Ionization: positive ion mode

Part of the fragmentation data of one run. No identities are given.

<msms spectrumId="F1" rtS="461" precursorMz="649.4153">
<productMz>649.414 311.294 646.456 647.445 646.942 312.297 645.464 177.112 638.423 638.930 175.132 309.279 89.062 645.899 133.086 166.089 144.077 221.129</productMz>
<int>10000 1744 1163 1108 647 458 314 226 179 170 162 159 149 141 133 133 102 91</int>
</msms>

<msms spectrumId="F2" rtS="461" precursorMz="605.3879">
<productMz>605.388 311.294 312.298 602.431 603.410 602.910 133.085 594.392 89.059 594.896 177.111 283.261 309.278 221.138 601.877 601.418 232.134 595.394</productMz>
<int>10000 2074 656 613 576 485 423 370 264 196 187 108 98 89 88 87 85 79</int>
</msms>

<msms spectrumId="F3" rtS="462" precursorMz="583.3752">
<productMz>583.374 311.294 312.299 580.897 581.358 581.859 177.114 572.887 133.085 581.396 89.059 572.386 254.144 188.101 210.112 113.134 87.043 365.262</productMz>
<int>10000 2311 765 362 286 256 251 192 179 177 144 119 99 95 90 86 83 82</int>
</msms>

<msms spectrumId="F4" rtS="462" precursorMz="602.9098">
<productMz>311.296 602.912 89.060 133.083 312.297 599.448 594.894 177.119 425.342 600.441 594.402 199.128 426.339 313.281 355.328 309.279 195.122 215.127</productMz>
<int>10000 4105 2069 2052 2052 1360 937 855 782 578 538 497 489 472 424 415 399 367</int>
</msms>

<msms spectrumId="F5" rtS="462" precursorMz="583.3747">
<productMz>583.376 311.295 312.297 581.403 581.360 580.894 89.058 133.087 572.384 177.112 581.868 580.368 254.142 313.302 309.276 232.127 387.273 572.881</productMz>
<int>10000 2290 524 478 403 360 309 306 239 201 157 150 109 104 84 81 69 68</int>
</msms>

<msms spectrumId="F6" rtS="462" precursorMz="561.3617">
<productMz>561.362 311.294 558.404 312.295 133.086 559.351 559.850 559.401 550.374 177.110 155.098 282.278 89.058 309.271 221.137 343.245 558.884 254.136</productMz>
<int>10000 3481 944 657 584 487 450 380 297 291 186 178 175 145 128 124 122 116</int>
</msms>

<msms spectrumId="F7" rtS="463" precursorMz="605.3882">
<productMz>605.387 311.294 602.430 603.419 312.298 602.914 133.088 601.420 89.060 603.874 594.404 283.260 254.146 284.267 276.164 145.106 221.144 313.288</productMz>
<int>10000 2385 806 554 448 381 228 203 187 170 138 114 112 103 99 95 91 91</int>
</msms>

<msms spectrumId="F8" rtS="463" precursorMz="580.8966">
<productMz>311.294 580.892 312.295 89.058 572.383 177.114 133.086 572.889 579.349 168.106 221.137 189.112 577.392 210.117 309.278 577.448 276.158 425.335</productMz>
<int>10000 2472 2397 1626 1218 913 876 772 713 549 482 475 401 386 364 356 289 282</int>
</msms>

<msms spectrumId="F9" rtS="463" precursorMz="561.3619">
<productMz>561.361 311.295 312.298 558.407 133.085 177.114 559.354 559.414 89.059 558.878 550.371 559.849 166.089 417.240 550.875 343.250 221.136 557.410</productMz>
<int>10000 1869 513 499 401 380 342 315 299 239 233 160 158 145 131 120 92 92</int>
</msms>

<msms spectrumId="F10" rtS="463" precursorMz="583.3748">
<productMz>583.374 311.294 312.300 581.362 581.399 580.897 133.084 89.060 572.904 580.366 221.139 210.117 365.257 581.459 439.258 333.194 298.282 321.232</productMz>
<int>10000 2361 360 339 331 325 311 258 197 167 135 128 123 123 109 93 90 90</int>
</msms>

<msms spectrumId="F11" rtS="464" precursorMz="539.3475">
<productMz>539.348 311.295 537.338 312.299 537.370 537.836 177.113 133.087 89.059 536.330 528.354 232.132 536.867 221.138 254.140 199.127 313.298 377.206</productMz>
<int>10000 2200 451 413 314 275 201 190 186 146 124 119 97 96 92 90 76 73</int>
</msms>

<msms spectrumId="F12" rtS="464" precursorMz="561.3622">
<productMz>561.362 311.296 558.407 89.061 559.399 559.346 312.298 558.885 133.085 550.375 313.303 559.839 95.088 221.138 177.114 232.132 558.349 166.082</productMz>
<int>10000 2145 473 392 381 344 288 226 219 183 150 138 119 119 104 102 91 90</int>
</msms>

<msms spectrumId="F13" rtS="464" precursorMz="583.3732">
<productMz>583.374 311.295 580.896 133.085 580.365 312.297 581.395 572.388 581.364 89.059 95.086 276.161 297.274 177.118 343.242 581.870 565.476 365.255</productMz>
<int>10000 1339 529 447 430 415 325 310 257 200 177 157 150 132 127 122 120 110</int>
</msms>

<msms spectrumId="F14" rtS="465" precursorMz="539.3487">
<productMz>539.349 311.296 537.365 312.297 133.088 89.059 177.113 536.854 167.103 282.285 536.646 537.566 199.092 188.097 528.359 537.467 123.091 421.241</productMz>
<int>10000 2642 617 537 180 157 117 117 115 105 103 98 96 93 93 91 89 86</int>
</msms>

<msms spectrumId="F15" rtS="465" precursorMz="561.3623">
<productMz>561.362 311.292 559.346 312.299 89.062 558.886 558.407 559.402 133.087 177.113 281.296 558.850 550.367 559.857 550.878 558.344 355.331 365.756</productMz>
<int>10000 2129 538 452 358 347 342 329 311 306 232 201 183 183 167 151 123 123</int>
</msms>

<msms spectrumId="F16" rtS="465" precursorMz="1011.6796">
<productMz>1011.680 1007.649 1008.650 1007.728 311.297 312.301 1009.647 727.403 309.277 1009.116 310.278</productMz>
<int>10000 882 502 352 292 216 197 125 105 61 59</int>
</msms>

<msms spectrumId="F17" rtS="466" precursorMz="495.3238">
<productMz>495.323 311.294 493.351 89.059 493.321 312.294 133.085 177.111 493.799 221.140 265.152 459.662 453.326 492.829 267.282 174.074 233.077 284.266</productMz>
<int>10000 1978 466 438 403 310 273 182 165 153 136 134 131 128 119 102 99 97</int>
</msms>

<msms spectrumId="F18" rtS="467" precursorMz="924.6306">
<productMz>924.631 920.596 921.602 922.596 639.357 922.637 920.679 311.296 312.301</productMz>
<int>10000 781 601 228 202 165 161 159 137</int>
</msms>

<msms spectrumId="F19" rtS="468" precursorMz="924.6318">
<productMz>924.632 920.596 921.605 639.355 920.668 922.626</productMz>
<int>10000 365 307 224 119 115</int>
</msms>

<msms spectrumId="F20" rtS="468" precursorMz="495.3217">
<productMz>495.321 311.297 133.085 311.267 453.340 493.365 89.059 492.322 177.111 125.098 214.140 221.146 493.334 379.434 147.120 212.163 469.210 136.037</productMz>
<int>10000 1304 409 305 293 274 270 231 166 154 147 135 131 127 120 120 120 116</int>
</msms>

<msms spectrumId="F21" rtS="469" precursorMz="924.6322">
<productMz>924.632 920.597 639.358 921.610 311.299 922.615 312.300 309.277 922.007 922.675</productMz>
<int>10000 296 231 231 138 135 111 108 101 100</int>
</msms>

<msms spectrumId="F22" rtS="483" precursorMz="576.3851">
<productMz>576.384 573.421 574.416 133.088 573.900 89.058 337.308 565.911 133.059 188.107 141.170 338.317 243.154 311.288 569.320 571.414 139.076 572.417</productMz>
<int>10000 2751 624 459 416 352 327 251 212 212 204 200 187 187 183 183 166 166</int>
</msms>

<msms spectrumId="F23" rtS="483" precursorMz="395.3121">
<productMz>395.312 109.104 393.363 393.208 241.189 123.133 133.052 393.266 176.080 375.257 107.086 125.053 189.114 113.061 209.095 235.152 127.111 155.088</productMz>
<int>10000 729 729 712 563 513 513 513 497 497 480 464 464 447 431 431 414 414</int>
</msms>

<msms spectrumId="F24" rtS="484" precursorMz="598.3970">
<productMz>598.397 311.296 439.344 595.411 595.905 427.359 221.135 133.089 175.156 596.430 595.462 395.342 570.885 95.085 587.402 298.178 464.258 224.129</productMz>
<int>10000 544 482 432 394 344 275 269 269 269 256 250 250 244 244 225 225 219</int>
</msms>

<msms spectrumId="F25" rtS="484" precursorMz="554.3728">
<productMz>554.372 551.388 552.395 89.059 177.113 232.128 144.078 551.344 166.091 328.218 276.166 543.872 302.989 168.107 309.274 135.085 188.106 114.131</productMz>
<int>10000 1230 955 883 396 371 338 328 236 217 203 203 193 188 183 179 169 164</int>
</msms>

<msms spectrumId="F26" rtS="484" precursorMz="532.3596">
<productMz>532.359 529.394 337.310 530.396 133.088 177.111 245.139 521.867 529.879 221.136 511.388 89.056 298.180 395.721 227.123 529.322 496.667 377.212</productMz>
<int>10000 922 421 421 351 351 326 286 271 261 236 231 231 220 211 195 185 181</int>
</msms>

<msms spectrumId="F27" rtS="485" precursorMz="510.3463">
<productMz>510.342 133.083 507.378 89.059 508.407 188.102 467.356 87.049 232.129 166.082 221.137 493.385 508.372 267.069 306.923 373.218 124.084 210.116</productMz>
<int>10000 1184 633 566 469 395 395 313 313 298 283 283 276 268 268 261 246 246</int>
</msms>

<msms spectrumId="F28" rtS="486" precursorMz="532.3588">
<productMz>532.358 232.127 529.403 134.091 161.131 177.111 395.220 530.352 337.319 133.089 89.058 464.704 521.855 254.143 85.099 137.093 521.336 304.286</productMz>
<int>10000 729 608 527 517 446 446 415 405 395 334 334 334 324 314 314 304 294</int>
</msms>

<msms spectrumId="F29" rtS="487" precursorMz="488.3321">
<productMz>488.333 89.058 485.380 177.112 486.319 188.099 233.112 97.101 133.085 485.332 290.089 323.735 431.298 111.087 477.343 155.103 195.135 253.206</productMz>
<int>10000 1431 653 597 496 450 439 417 405 394 383 372 360 315 315 304 293 293</int>
</msms>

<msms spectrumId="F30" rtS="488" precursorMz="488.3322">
<productMz>488.331 233.114 485.824 221.129 485.370 481.271 486.411 177.110 188.104 292.287 336.770 151.037 337.321 199.135 155.172 254.141 336.250 426.332</productMz>
<int>10000 1003 470 407 366 355 355 334 324 313 313 303 303 293 282 272 272 272</int>
</msms>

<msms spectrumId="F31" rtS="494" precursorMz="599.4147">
<productMz>599.417 597.392 597.421 111.115 596.457 241.149 323.265 193.121 597.889 180.116 185.124 139.111 351.088 597.812 573.656 121.098 157.102 253.104</productMz>
<int>10000 3047 1962 840 788 718 701 648 595 578 578 560 560 560 526 508 508 490</int>
</msms>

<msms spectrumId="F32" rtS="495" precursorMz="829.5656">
<productMz>829.565 827.523 826.533 827.018 826.633 827.605 199.133 429.374 311.295 825.612 347.197 335.220 748.464 479.350 419.215 825.547 399.236 825.484</productMz>
<int>10000 1423 1382 987 749 742 633 449 443 368 361 354 334 286 279 279 272 272</int>
</msms>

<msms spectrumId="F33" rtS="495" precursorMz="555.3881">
<productMz>555.389 553.360 553.405 553.870 288.085 177.114 552.396 531.680 87.082 203.175 369.225 170.187 150.100 126.093 170.104 221.145 144.109 187.968</productMz>
<int>10000 1874 1439 1254 509 471 447 434 410 397 397 385 372 310 310 310 298 298</int>
</msms>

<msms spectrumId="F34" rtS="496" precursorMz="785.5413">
<productMz>785.536 783.532 782.991 782.487 782.552 312.298 784.033 99.083 783.696 731.797 322.237 89.058 309.284 184.072 323.257 704.946 147.117 723.436</productMz>
<int>10000 1766 1033 973 691 597 546 521 486 478 469 444 435 410 392 384 358 358</int>
</msms>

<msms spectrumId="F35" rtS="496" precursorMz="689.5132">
<productMz>689.517 687.457 687.938 686.443 686.918 215.126 283.262 279.231 402.219 311.288 99.041 395.334 415.211 685.508 117.094 309.280 680.460 134.082</productMz>
<int>10000 1411 503 390 349 274 270 221 199 188 158 143 143 135 131 131 131 128</int>
</msms>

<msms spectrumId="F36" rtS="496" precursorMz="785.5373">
<productMz>785.540 783.528 782.487 783.000 781.496 782.559 783.991 781.981 781.551 784.035 642.459 145.096 783.870 115.074 117.091 153.089 501.252 783.921</productMz>
<int>10000 2374 1958 1135 1060 1050 994 823 587 577 530 454 454 435 426 416 416 416</int>
</msms>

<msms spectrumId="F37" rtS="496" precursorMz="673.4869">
<productMz>673.485 671.474 671.423 87.040 671.945 411.366 670.494 257.086 226.111 285.202 389.196 669.400 333.170 373.218 383.204 406.395 176.138 265.098</productMz>
<int>10000 1946 1592 666 396 375 375 343 333 333 323 323 312 312 312 302 291 291</int>
</msms>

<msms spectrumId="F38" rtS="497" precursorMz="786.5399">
<productMz>786.534 783.509 782.487 784.498 782.992 704.446 784.552 784.582 783.978 215.123 783.581 309.275 227.145 783.875 184.072 785.020 217.112 311.311</productMz>
<int>10000 2090 1981 1823 1812 1329 1112 1051 869 858 821 785 737 737 689 664 616 604</int>
</msms>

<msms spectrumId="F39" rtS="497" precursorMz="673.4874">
<productMz>673.491 671.507 671.453 670.430 311.293 671.925 282.273 620.106 670.485 670.947 181.121 321.225 166.095 447.785 207.149 211.097 367.313 245.145</productMz>
<int>10000 2449 2189 1406 1014 681 565 565 551 551 536 522 507 478 464 464 449 435</int>
</msms>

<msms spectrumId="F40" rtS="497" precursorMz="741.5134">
<productMz>741.513 738.966 737.952 739.474 739.523 738.482 309.175 739.993 312.297 389.257 137.104 224.167 133.073 309.274 158.106 403.241 418.283 653.947</productMz>
<int>10000 1356 1160 1139 987 933 694 673 640 423 401 401 390 380 369 369 369 369</int>
</msms>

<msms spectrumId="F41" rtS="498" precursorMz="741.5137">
<productMz>741.511 739.479 739.562 738.464 738.964 739.990 309.276 737.471 737.517 483.379 737.979 312.302 424.373 698.434 715.451 529.375 259.211 283.256</productMz>
<int>10000 1906 1719 1582 1096 1071 934 859 784 648 598 573 560 548 473 448 436 436</int>
</msms>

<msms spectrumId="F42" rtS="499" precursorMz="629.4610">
<productMz>629.459 627.444 626.439 626.395 626.901 627.896 171.141 625.900 333.208 133.085 189.087 625.491 201.169 359.826 309.186 562.841 179.070 284.266</productMz>
<int>10000 1328 804 717 664 656 612 603 498 481 437 323 315 315 306 306 288 280</int>
</msms>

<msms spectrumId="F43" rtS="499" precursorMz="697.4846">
<productMz>697.485 695.471 694.475 309.279 693.962 312.299 323.085 311.291 695.946 439.275 693.419 407.354 308.183 373.254 693.490 694.920 625.420 93.069</productMz>
<int>10000 2622 1512 1074 646 612 612 577 554 543 485 450 439 439 427 416 393 370</int>
</msms>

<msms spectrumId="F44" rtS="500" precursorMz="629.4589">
<productMz>629.459 627.474 627.442 237.137 626.408 171.141 215.129 309.289 626.454 625.911 627.909 543.362 311.296 609.487 611.504 625.965 565.434 185.135</productMz>
<int>10000 1864 1357 765 728 679 593 580 580 543 518 494 482 444 444 444 432 420</int>
</msms>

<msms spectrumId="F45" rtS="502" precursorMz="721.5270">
<productMz>721.521 719.470 719.405 719.512 718.501 718.553 717.975 171.060 97.101 717.517 243.121 717.572 421.203 718.971 467.263 127.037 435.237 712.950</productMz>
<int>10000 2585 2461 2150 1230 1059 1044 1013 841 779 763 763 670 638 623 608 592 592</int>
</msms>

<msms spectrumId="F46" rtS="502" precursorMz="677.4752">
<productMz>675.454 675.386 674.458 674.940 674.540 674.619 674.413 118.090 489.338 499.291 421.226 431.323 675.173 515.328 193.112 97.101 177.170 210.114</productMz>
<int>10000 9156 6077 5462 3923 3770 3537 3384 3155 2769 2616 2616 2538 2462 2385 2307 2307 2307</int>
</msms>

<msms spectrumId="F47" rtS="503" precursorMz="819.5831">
<productMz>819.579 817.544 816.539 815.550 815.995 816.050 309.286 815.601 817.025 818.013 525.351 816.145 117.093 727.421 199.129 233.174 550.273 364.248</productMz>
<int>10000 1980 1783 1392 917 711 681 629 557 557 526 526 474 423 392 392 392 381</int>
</msms>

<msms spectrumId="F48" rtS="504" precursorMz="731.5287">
<productMz>731.528 729.508 101.058 728.500 728.561 729.983 459.349 117.090 312.300 353.200 209.152 262.187 493.243 713.416 196.014 171.097 133.095 195.145</productMz>
<int>10000 1277 621 603 451 404 311 281 234 223 211 211 211 211 205 199 193 193</int>
</msms>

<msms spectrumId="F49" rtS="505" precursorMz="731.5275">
<productMz>731.528 729.515 728.511 283.268 728.961 309.276 729.947 117.090 244.166 728.284 727.964 265.176 294.245 728.002 479.663 729.989 200.140 648.924</productMz>
<int>10000 1797 473 417 370 290 256 247 213 204 196 192 183 166 162 149 145 145</int>
</msms>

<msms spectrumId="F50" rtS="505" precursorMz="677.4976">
<productMz>677.496 675.453 675.384 309.282 674.457 675.525 141.088 591.390 674.947 171.061 184.073 555.267 81.016 293.211 649.434 254.130 227.196 170.160</productMz>
<int>10000 787 652 635 567 491 423 364 330 313 313 313 296 288 288 279 271 262</int>
</msms>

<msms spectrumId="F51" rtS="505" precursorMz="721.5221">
<productMz>721.521 719.485 717.550 719.403 717.951 339.325 718.445 718.618 718.492 718.995 133.083 548.857 718.553 719.997 719.940 321.243 622.380 636.912</productMz>
<int>10000 1720 995 995 708 683 658 565 455 439 421 421 413 363 354 337 329 329</int>
</msms>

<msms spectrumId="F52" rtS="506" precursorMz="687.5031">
<productMz>687.503 685.488 684.473 684.977 223.067 360.024 137.105 299.074 375.187 683.458 359.030 685.940 466.343 574.342 150.046 361.040 372.103 683.491</productMz>
<int>10000 673 546 354 328 258 201 183 183 183 179 179 175 175 170 170 166 166</int>
</msms>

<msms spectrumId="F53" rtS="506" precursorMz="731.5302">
<productMz>731.529 729.510 729.472 728.516 123.115 727.539 143.019 261.224 727.966 728.995 320.193 340.326 728.453 121.099 275.198 309.274 419.214 311.291</productMz>
<int>10000 1186 891 438 431 400 393 385 385 347 325 310 310 294 294 294 287 279</int>
</msms>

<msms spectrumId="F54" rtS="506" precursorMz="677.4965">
<productMz>677.496 675.483 675.441 675.375 674.435 674.512 674.956 109.099 271.152 291.735 673.942 674.383 125.090 217.103 283.287 304.223 347.213 674.636</productMz>
<int>10000 767 725 662 591 436 310 282 282 282 282 282 275 275 275 246 232 225</int>
</msms>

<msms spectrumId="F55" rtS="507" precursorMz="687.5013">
<productMz>687.500 685.484 684.469 371.101 684.509 684.427 685.951 685.413 375.197 286.012 89.059 684.585 383.261 153.089 225.037 359.033 175.131 137.096</productMz>
<int>10000 1016 449 417 417 358 316 289 251 225 214 187 171 166 166 166 160 150</int>
</msms>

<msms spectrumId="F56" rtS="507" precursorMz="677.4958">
<productMz>677.495 675.381 675.422 674.446 675.462 311.295 675.521 339.326 325.275 668.389 619.395 673.951 636.638 337.184 173.073 366.302 509.766 113.070</productMz>
<int>10000 1589 983 854 795 526 516 467 447 427 417 387 367 357 348 348 328 318</int>
</msms>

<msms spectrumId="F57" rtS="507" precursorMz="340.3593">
<productMz>340.357 338.344 88.075 148.963 97.106 81.060 333.188 271.166 137.082 251.124 200.949 269.260 321.305 185.904 249.148 254.098 131.069 135.115</productMz>
<int>10000 871 646 374 300 290 262 243 225 225 206 206 206 197 197 197 187 187</int>
</msms>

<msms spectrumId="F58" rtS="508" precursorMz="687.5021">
<productMz>687.500 685.492 685.558 684.426 685.928 429.092 684.979 309.282 371.102 403.246 442.211 185.122 256.097 372.106 449.040 684.362 641.890 684.588</productMz>
<int>10000 1818 420 392 392 385 370 343 301 301 287 280 273 266 266 245 238 238</int>
</msms>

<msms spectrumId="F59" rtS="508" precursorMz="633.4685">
<productMz>633.469 631.442 630.411 171.067 631.344 287.168 225.078 547.369 630.945 630.500 175.130 108.088 305.171 399.328 630.917 421.369 630.465 89.064</productMz>
<int>10000 1136 691 407 376 307 299 292 292 269 261 253 253 253 253 246 246 223</int>
</msms>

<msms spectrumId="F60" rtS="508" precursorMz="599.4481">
<productMz>599.449 597.452 596.430 597.404 597.912 596.490 597.300 411.354 561.504 578.504 153.061 413.368 579.509 596.898 597.366 197.195 409.346 261.152</productMz>
<int>10000 469 238 235 235 221 183 169 166 166 138 138 138 138 138 131 131 128</int>
</msms>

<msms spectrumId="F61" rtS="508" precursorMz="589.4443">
<productMz>589.443 587.414 586.894 311.301 133.098 281.299 209.155 317.175 411.352 310.307 159.118 464.308 104.072 335.307 413.421 569.469 586.435 400.363</productMz>
<int>10000 1520 581 547 503 492 480 458 458 447 391 391 358 358 358 358 346 335</int>
</msms>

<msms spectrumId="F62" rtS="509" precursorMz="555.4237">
<productMz>555.424 553.396 553.309 273.174 552.421 553.441 155.101 552.044 539.439 296.262 355.214 429.176 143.108 278.259 539.478 340.323 536.688 481.438</productMz>
<int>10000 361 304 215 215 210 173 173 162 157 157 157 152 152 152 141 141 136</int>
</msms>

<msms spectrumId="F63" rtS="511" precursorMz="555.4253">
<productMz>555.422 553.445 552.878 113.062 524.438 85.102 168.984 203.089 552.421 552.361 226.172 269.870 397.347 193.125 250.259 283.289 344.780 109.100</productMz>
<int>10000 339 325 299 292 259 232 232 199 193 186 186 186 179 179 179 179 166</int>
</msms>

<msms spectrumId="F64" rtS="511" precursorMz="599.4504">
<productMz>599.449 597.427 596.409 595.883 542.520 597.355 305.161 556.482 596.488 597.194 225.151 101.065 597.925 311.136 452.321 327.233 543.497 203.009</productMz>
<int>10000 1013 499 298 291 291 276 268 268 253 246 238 238 231 231 209 209 201</int>
</msms>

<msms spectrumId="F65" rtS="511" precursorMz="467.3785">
<productMz>147.114 124.123 465.366 177.109 312.202 145.098 297.269 407.366 123.044 221.149 173.077 297.082 123.113 206.198 425.387 137.127 185.135 323.272</productMz>
<int>10000 8938 8938 6810 6595 6384 5959 5959 5744 5318 5108 5108 4892 4892 4682 4469 4469 4469</int>
</msms>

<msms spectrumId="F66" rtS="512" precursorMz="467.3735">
<productMz>467.369 407.354 295.110 193.118 83.049 95.087 203.186 422.742 123.040 236.126 122.095 193.082 439.308 177.093 465.330 107.087 195.121 211.102</productMz>
<int>10000 758 656 635 615 594 594 594 574 553 533 512 512 492 492 471 471 471</int>
</msms>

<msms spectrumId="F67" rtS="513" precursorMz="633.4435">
<productMz>211.094 631.446 630.440 554.355 413.256 411.354 311.292 425.401 630.528 225.130 212.098 384.231 630.799 446.360 183.123 319.125 115.118 132.101</productMz>
<int>10000 4068 3671 3276 2938 2146 2091 2091 2091 2034 1977 1921 1921 1808 1751 1751 1695 1695</int>
</msms>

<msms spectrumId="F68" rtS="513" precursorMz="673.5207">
<productMz>673.521 671.503 670.500 671.944 671.472 413.365 670.438 239.234 671.413 79.054 506.402 417.221 450.276 177.114 233.078 148.117 259.170 636.464</productMz>
<int>10000 1655 1584 1556 962 778 707 679 622 537 509 495 495 481 467 439 424 410</int>
</msms>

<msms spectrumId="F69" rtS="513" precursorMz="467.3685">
<productMz>467.370 465.384 213.222 241.203 167.098 109.103 85.096 197.085 289.141 265.238 123.079 187.064 266.110 465.515 327.304 190.897 133.090 147.084</productMz>
<int>10000 1719 1237 1237 1168 1134 1065 1065 997 928 894 894 894 894 859 825 790 790</int>
</msms>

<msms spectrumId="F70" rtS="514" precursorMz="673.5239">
<productMz>673.519 671.506 670.442 671.465 671.412 412.371 123.084 425.390 89.058 411.363 544.399 99.083 153.162 450.294 616.618 80.946 299.245 423.359</productMz>
<int>10000 2017 1719 1242 414 405 387 387 378 360 351 315 288 288 288 279 279 279</int>
</msms>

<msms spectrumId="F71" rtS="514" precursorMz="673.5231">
<productMz>673.522 671.506 670.446 671.433 671.937 311.297 411.367 215.134 412.365 205.194 181.085 253.251 302.208 341.150 669.448 133.099 574.903 299.248</productMz>
<int>10000 3652 811 788 514 502 457 445 434 411 388 388 365 365 365 342 320 308</int>
</msms>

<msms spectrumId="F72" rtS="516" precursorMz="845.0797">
<productMz>845.082 843.575 842.616 842.112 842.555 841.555 333.161 765.977 843.110 487.312 519.322 726.944 411.241 160.088 843.030 438.323 764.046 101.078</productMz>
<int>10000 2210 1631 975 960 945 701 670 670 579 548 548 533 518 503 488 488 472</int>
</msms>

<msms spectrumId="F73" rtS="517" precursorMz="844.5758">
<productMz>844.576 841.598 842.599 841.555 309.268 842.520 842.093 133.087 737.505 841.196 89.064 117.091 375.010 262.186 635.463 842.877 195.059 407.337</productMz>
<int>10000 1962 1550 1467 1070 1002 809 754 604 576 549 549 549 535 535 508 494 494</int>
</msms>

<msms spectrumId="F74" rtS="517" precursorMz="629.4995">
<productMz>629.495 627.471 626.415 626.471 345.203 109.096 611.458 371.238 171.138 246.118 185.161 389.068 417.263 627.565 411.363 125.045 269.150 549.345</productMz>
<int>10000 2478 1145 957 820 786 701 667 649 632 581 547 547 547 530 513 513 513</int>
</msms>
